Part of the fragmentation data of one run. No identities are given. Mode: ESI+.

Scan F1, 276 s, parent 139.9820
Mass: 116.966,139.982
rel_int: 999,697

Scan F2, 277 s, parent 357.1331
Mass: 105.034,119.050,125.096,147.044,149.060,191.070
rel_int: 213,42,47,172,999,783

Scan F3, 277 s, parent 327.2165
Mass: 107.049,107.086,109.101,119.086,125.096,133.101,139.112,147.117,153.127,207.138
rel_int: 444,568,564,447,839,486,918,837,990,999

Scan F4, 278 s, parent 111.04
Mass: 105.045
rel_int: 999

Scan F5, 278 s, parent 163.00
Mass: 105.034,116.966,139.982
rel_int: 652,291,999

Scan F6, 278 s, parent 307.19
Mass: 107.086,109.101,121.101,123.080,191.106,245.068,261.185,271.168,289.180,307.188
rel_int: 76,104,90,71,75,66,108,82,189,999

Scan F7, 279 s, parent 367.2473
Mass: 152.995,162.979,180.989,275.201,293.211,367.246
rel_int: 169,159,999,48,108,141

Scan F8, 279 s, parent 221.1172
Mass: 105.034,109.101,119.086,163.075,203.179,221.117
rel_int: 999,84,63,495,74,99

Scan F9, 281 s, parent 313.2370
Mass: 107.086,109.101,121.101,125.096,133.101,151.111,165.127,259.205,277.216,295.226
rel_int: 123,201,148,151,185,186,221,142,999,991

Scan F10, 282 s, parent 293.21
Mass: 107.086,121.101,133.101,149.096,151.112,163.112,177.127,247.205,275.200,293.209
rel_int: 193,197,200,238,730,256,177,181,335,999

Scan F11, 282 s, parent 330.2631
Mass: 107.086,109.101,119.086,121.101,125.096,133.101,139.112,155.106,173.117,277.216
rel_int: 490,999,398,553,424,424,451,443,565,865

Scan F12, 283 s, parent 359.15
Mass: 105.034,121.029,163.075,179.070
rel_int: 581,846,778,999

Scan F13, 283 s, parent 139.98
Mass: 111.969,116.966,139.982
rel_int: 48,999,702

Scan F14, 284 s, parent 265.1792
Mass: 107.086,109.101,121.101,135.044,135.081,191.106,205.195,209.117,219.174,265.179
rel_int: 57,48,53,62,51,137,60,164,109,999

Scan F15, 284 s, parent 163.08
Mass: 105.034,116.966,139.982
rel_int: 715,265,999

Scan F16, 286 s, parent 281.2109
Mass: 107.086,109.101,121.101,125.096,133.101,137.096,147.117,151.112,263.200,281.211
rel_int: 133,200,108,129,106,273,133,612,999,905

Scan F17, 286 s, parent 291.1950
Mass: 109.101,137.096,163.111,193.122,197.012,198.016,207.138,245.190,273.185,291.195
rel_int: 307,403,364,304,281,272,723,610,361,999

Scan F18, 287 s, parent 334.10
Mass: 105.034,149.060,150.063,151.065,179.001,197.012,215.022,267.053,285.064
rel_int: 941,999,182,104,88,239,73,166,43

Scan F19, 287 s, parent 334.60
Mass: 105.034,106.037,149.060,150.063,151.065,179.001,197.012,215.022,267.053,285.064
rel_int: 977,104,999,244,101,109,239,65,151,41

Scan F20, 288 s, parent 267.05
Mass: 105.034,179.001,197.012,214.987,215.022,267.053
rel_int: 136,205,999,65,356,120

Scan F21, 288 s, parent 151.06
Mass: 105.034,106.037,107.039
rel_int: 733,574,999

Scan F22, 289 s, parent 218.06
Mass: 105.034,179.001,197.012,215.022
rel_int: 999,103,510,183

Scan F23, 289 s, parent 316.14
Mass: 105.034,106.037,149.060,150.063
rel_int: 241,153,999,993

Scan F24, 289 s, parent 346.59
Mass: 105.034,106.037,149.060,150.063,220.992,247.008,248.010,273.024,291.034,292.036
rel_int: 999,91,568,63,109,236,51,141,145,40

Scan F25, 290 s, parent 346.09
Mass: 105.034,149.060,220.992,247.008,273.024,291.034
rel_int: 999,583,110,258,154,172

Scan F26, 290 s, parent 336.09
Mass: 105.034,106.037,149.060,150.063,151.065,182.994,197.012,201.005,219.015,271.046
rel_int: 999,134,809,186,75,48,58,175,68,119

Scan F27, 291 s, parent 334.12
Mass: 105.034,149.060,150.063,151.065,179.001,197.012,215.022,267.054,285.064,327.053
rel_int: 992,999,141,88,149,221,41,155,43,44

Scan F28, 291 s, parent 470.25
Mass: 104.107,106.050,155.010,173.021,184.073,185.077,186.077,211.205,285.242,298.237
rel_int: 78,113,263,56,103,49,41,82,999,83

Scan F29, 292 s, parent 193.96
Mass: 105.034,106.037,113.985,135.044,149.060,150.063
rel_int: 447,735,66,867,110,999

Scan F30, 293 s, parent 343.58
Mass: 105.034,106.037,109.101,149.060,150.063,214.984,264.998,267.017,283.026,285.026
rel_int: 999,175,101,584,147,59,143,189,56,79

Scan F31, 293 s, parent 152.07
Mass: 105.034,106.037,107.039,108.041,152.067
rel_int: 55,244,97,200,999

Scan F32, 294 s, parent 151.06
Mass: 105.034,106.037,107.039,107.086
rel_int: 725,524,999,60

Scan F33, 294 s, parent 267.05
Mass: 105.034,179.001,197.012,214.987,215.022,225.185,249.185,267.054
rel_int: 152,207,999,56,372,45,48,133

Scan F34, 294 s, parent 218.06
Mass: 105.034,179.001,197.012,215.022
rel_int: 999,98,459,186

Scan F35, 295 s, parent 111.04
Mass: 111.045,111.081
rel_int: 352,999

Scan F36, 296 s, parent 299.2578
Mass: 107.086,109.101,111.117,123.117,133.101,141.127,147.117,155.143,161.132,245.226
rel_int: 472,999,510,679,586,579,497,726,409,664

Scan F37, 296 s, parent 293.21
Mass: 123.081,149.060,149.096,151.112,163.111,177.128,223.133,247.121,275.200,293.210
rel_int: 35,74,47,156,73,36,69,48,103,999

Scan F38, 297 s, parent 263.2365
Mass: 109.101,121.101,123.117,133.101,135.117,147.117,149.132,161.132,245.226,263.237
rel_int: 570,308,312,395,273,302,271,324,999,946

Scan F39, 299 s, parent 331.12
Mass: 105.034,121.028,149.060,165.054
rel_int: 300,424,999,911

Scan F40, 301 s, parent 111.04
Mass: 111.044,111.081,111.092
rel_int: 449,999,415

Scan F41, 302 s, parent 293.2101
Mass: 105.034,149.060,149.096,151.112,163.111,165.127,223.133,247.205,275.200,293.210
rel_int: 127,396,140,318,244,421,127,174,353,999

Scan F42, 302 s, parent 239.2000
Mass: 109.101,119.086,121.101,123.117,133.101,137.096,137.132,147.117,203.179,221.189
rel_int: 973,261,366,624,359,263,299,409,999,426

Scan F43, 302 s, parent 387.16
Mass: 136.921,154.932,172.942,190.953,323.119,341.130,359.140
rel_int: 86,257,758,542,227,999,129

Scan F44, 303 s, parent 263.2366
Mass: 109.101,119.086,121.101,123.117,133.101,135.117,147.117,161.132,245.226,263.236
rel_int: 505,242,306,293,329,248,312,288,999,953

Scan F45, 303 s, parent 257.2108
Mass: 107.086,109.101,119.086,121.101,123.117,133.101,137.132,147.117,203.179,211.205
rel_int: 305,999,323,402,584,394,386,333,733,433

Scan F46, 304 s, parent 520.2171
Mass: 105.034,149.060,163.075,184.073,193.086
rel_int: 165,999,204,52,107

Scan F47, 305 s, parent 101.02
Mass: 101.024,101.060,101.071,101.079
rel_int: 999,627,324,697

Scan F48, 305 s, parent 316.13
Mass: 105.034,106.037,149.060,150.063
rel_int: 237,124,999,973

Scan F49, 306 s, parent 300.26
Mass: 109.101,240.268,252.268,254.284,264.268,270.279,282.279
rel_int: 63,62,42,239,94,999,824

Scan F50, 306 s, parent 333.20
Mass: 105.034,106.037,149.060,150.063,280.236,333.203
rel_int: 135,75,999,978,41,760

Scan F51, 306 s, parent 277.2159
Mass: 105.070,107.086,109.102,119.086,121.101,133.101,135.117,149.132,165.054,277.216
rel_int: 174,724,248,197,974,260,999,425,201,540

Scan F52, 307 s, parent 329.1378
Mass: 105.034,119.049,149.060,163.075
rel_int: 138,358,730,999

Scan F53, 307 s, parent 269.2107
Mass: 107.086,109.101,121.101,123.117,127.112,135.117,137.096,141.091,149.132,251.200
rel_int: 201,409,239,144,150,308,161,999,164,276

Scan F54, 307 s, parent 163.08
Mass: 105.034,116.966,119.049,139.982
rel_int: 289,116,999,679

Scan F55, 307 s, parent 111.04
Mass: 111.044,111.081,111.092
rel_int: 464,999,437

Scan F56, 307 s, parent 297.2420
Mass: 107.086,109.101,121.101,123.117,135.117,141.127,149.132,243.210,261.221,279.232
rel_int: 642,859,999,649,886,421,466,352,717,763

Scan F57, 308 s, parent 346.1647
Mass: 105.034,119.049,149.060,163.075
rel_int: 72,245,730,999

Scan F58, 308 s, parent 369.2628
Mass: 105.070,107.086,121.101,133.101,135.117,149.132,151.112,161.132,179.143,277.216
rel_int: 139,236,286,145,397,166,181,195,999,328

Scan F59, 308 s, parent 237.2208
Mass: 107.086,109.101,121.101,123.117,135.117,137.132,149.132,163.148,219.210,237.221
rel_int: 389,487,611,325,765,218,524,245,999,961

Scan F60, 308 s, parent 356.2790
Mass: 121.101,128.143,142.159,184.169,261.221,278.247,279.232,296.258,338.269,356.278
rel_int: 127,307,915,216,211,198,156,999,191,431

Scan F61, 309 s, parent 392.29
Mass: 105.034,149.023,150.027,163.075,167.034,195.065,351.120
rel_int: 167,999,512,128,45,64,91

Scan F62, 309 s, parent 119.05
Mass: 107.049,109.065,117.070,119.049
rel_int: 23,393,21,999

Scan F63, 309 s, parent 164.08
Mass: 105.034,106.037,113.964,116.966,117.967,119.049,120.053,139.982,140.982,164.079
rel_int: 26,61,110,33,38,83,316,47,174,999

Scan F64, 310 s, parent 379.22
Mass: 175.015,193.026,249.088
rel_int: 999,349,226

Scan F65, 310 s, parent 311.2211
Mass: 107.086,109.101,111.044,125.096,133.101,153.127,229.195,247.205,275.201,293.211
rel_int: 68,63,91,95,77,59,71,204,150,999

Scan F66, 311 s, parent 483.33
Mass: 123.081,125.096,189.112,383.294,401.305,411.289,419.315,429.299,447.310,465.321
rel_int: 690,271,317,171,473,231,420,999,578,200

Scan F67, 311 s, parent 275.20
Mass: 105.070,119.086,131.085,133.101,145.101,147.117,159.117,161.132,257.190,275.200
rel_int: 267,248,106,309,148,279,147,96,155,999

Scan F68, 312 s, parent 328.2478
Mass: 107.086,109.101,121.101,125.096,133.101,135.117,151.111,247.205,275.200,293.211
rel_int: 675,759,416,599,999,477,557,436,655,739

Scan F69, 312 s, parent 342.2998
Mass: 105.034,163.075,278.283,294.278,296.294,306.278,324.289,342.299
rel_int: 72,72,112,135,117,656,999,160

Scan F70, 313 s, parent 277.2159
Mass: 105.070,107.086,109.101,121.101,133.101,135.117,147.117,149.132,151.112,277.216
rel_int: 274,801,274,835,345,999,279,523,224,868

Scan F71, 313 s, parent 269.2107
Mass: 107.086,109.101,121.101,125.096,135.117,141.127,205.195,215.179,223.205,251.201
rel_int: 557,526,895,782,519,999,486,496,793,697

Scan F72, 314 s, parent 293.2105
Mass: 107.086,119.086,125.096,133.101,149.096,151.112,163.111,247.205,275.200,293.210
rel_int: 291,289,573,327,306,371,280,374,701,999

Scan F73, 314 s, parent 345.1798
Mass: 215.044,233.054,289.117,345.179
rel_int: 102,79,384,999

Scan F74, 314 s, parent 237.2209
Mass: 107.086,109.101,121.101,123.117,135.117,137.132,149.132,163.148,219.210,237.221
rel_int: 354,500,785,370,775,239,521,295,999,914

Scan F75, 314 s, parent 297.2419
Mass: 107.086,109.101,121.101,135.080,135.117,149.132,169.159,243.210,261.221,279.232
rel_int: 586,999,726,427,669,432,453,494,593,721

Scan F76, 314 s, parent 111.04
Mass: 109.063
rel_int: 999

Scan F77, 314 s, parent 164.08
Mass: 105.034,106.037,140.982,164.079
rel_int: 427,999,69,531

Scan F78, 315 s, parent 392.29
Mass: 105.034,149.023,150.027,163.075,167.034
rel_int: 45,999,535,80,57

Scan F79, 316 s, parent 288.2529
Mass: 109.101,111.117,119.086,121.101,123.117,133.101,135.117,161.132,217.195,235.205
rel_int: 340,268,206,202,211,380,311,232,999,475

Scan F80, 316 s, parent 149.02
Mass: 105.034,121.029,149.023
rel_int: 999,40,231

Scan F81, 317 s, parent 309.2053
Mass: 107.086,109.101,151.111,165.091,171.101,179.106,193.122,245.189,263.200,291.195
rel_int: 312,284,228,999,301,232,343,525,361,795

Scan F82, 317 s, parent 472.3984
Mass: 107.086,125.096,198.149,216.159,264.267,270.279,282.279,300.289,454.388,472.400
rel_int: 59,110,124,999,57,50,608,716,120,403

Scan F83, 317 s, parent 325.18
Mass: 138.979,156.989,213.052
rel_int: 295,999,205

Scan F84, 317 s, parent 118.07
Mass: 100.112,105.045
rel_int: 714,999

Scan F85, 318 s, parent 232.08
Mass: 105.034,179.001,197.012,215.022
rel_int: 999,113,668,268

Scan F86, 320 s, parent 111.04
Mass: 111.045,111.081,111.092
rel_int: 320,999,394

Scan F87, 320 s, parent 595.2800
Mass: 176.992,203.052,265.008,283.018,313.273,353.265,357.056,415.221,433.232,595.280
rel_int: 203,168,391,876,999,77,79,659,225,194

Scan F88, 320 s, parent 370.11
Mass: 105.034,163.075,235.005,253.015,357.041
rel_int: 999,509,81,121,72

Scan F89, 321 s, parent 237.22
Mass: 107.086,109.101,121.101,123.117,135.117,137.133,149.132,163.148,219.210,237.221
rel_int: 390,539,721,349,860,245,614,356,944,999

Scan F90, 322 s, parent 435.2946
Mass: 101.096,107.071,111.044,145.122,155.070,157.086,163.133,173.081,217.107,261.133
rel_int: 86,175,148,278,999,153,391,190,131,79

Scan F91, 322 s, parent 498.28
Mass: 104.107,106.050,109.101,155.010,173.021,184.073,185.076,239.236,313.273,326.268
rel_int: 83,123,40,271,66,99,46,50,999,90

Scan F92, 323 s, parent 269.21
Mass: 107.086,109.101,121.101,123.117,133.101,135.117,149.132,205.195,215.179,233.190
rel_int: 486,342,999,408,174,761,288,588,323,279

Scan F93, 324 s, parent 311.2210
Mass: 107.086,109.101,121.101,125.096,135.080,141.127,237.112,247.205,275.202,293.210
rel_int: 190,242,159,187,179,224,157,999,252,393

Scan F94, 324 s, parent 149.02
Mass: 105.034,121.029,149.023
rel_int: 999,65,362

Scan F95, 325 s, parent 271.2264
Mass: 107.086,109.101,111.117,113.096,121.101,123.117,133.101,135.117,161.132,217.195
rel_int: 251,385,222,999,203,294,253,200,215,357

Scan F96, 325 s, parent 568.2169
Mass: 105.034,149.060,193.086
rel_int: 137,999,133

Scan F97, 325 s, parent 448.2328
Mass: 105.034,149.060,163.075
rel_int: 379,602,999

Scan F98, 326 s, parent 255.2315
Mass: 107.086,109.101,111.080,121.101,135.117,139.112,149.132,153.128,163.148,219.210
rel_int: 676,688,395,882,999,492,895,425,557,776

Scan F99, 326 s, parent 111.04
Mass: 110.177,111.044,111.081,111.092
rel_int: 66,367,999,293

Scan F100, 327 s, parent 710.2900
Mass: 105.034,106.037,163.075,164.079,365.135,366.139,367.141,368.144
rel_int: 302,71,343,94,548,976,999,482

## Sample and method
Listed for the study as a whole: Homo sapiens, Felis catus
MS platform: qExactive
Extract: 70% methanol swab extract
Method: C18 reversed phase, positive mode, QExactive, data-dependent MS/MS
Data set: Fermentation Festival Samples GNPS
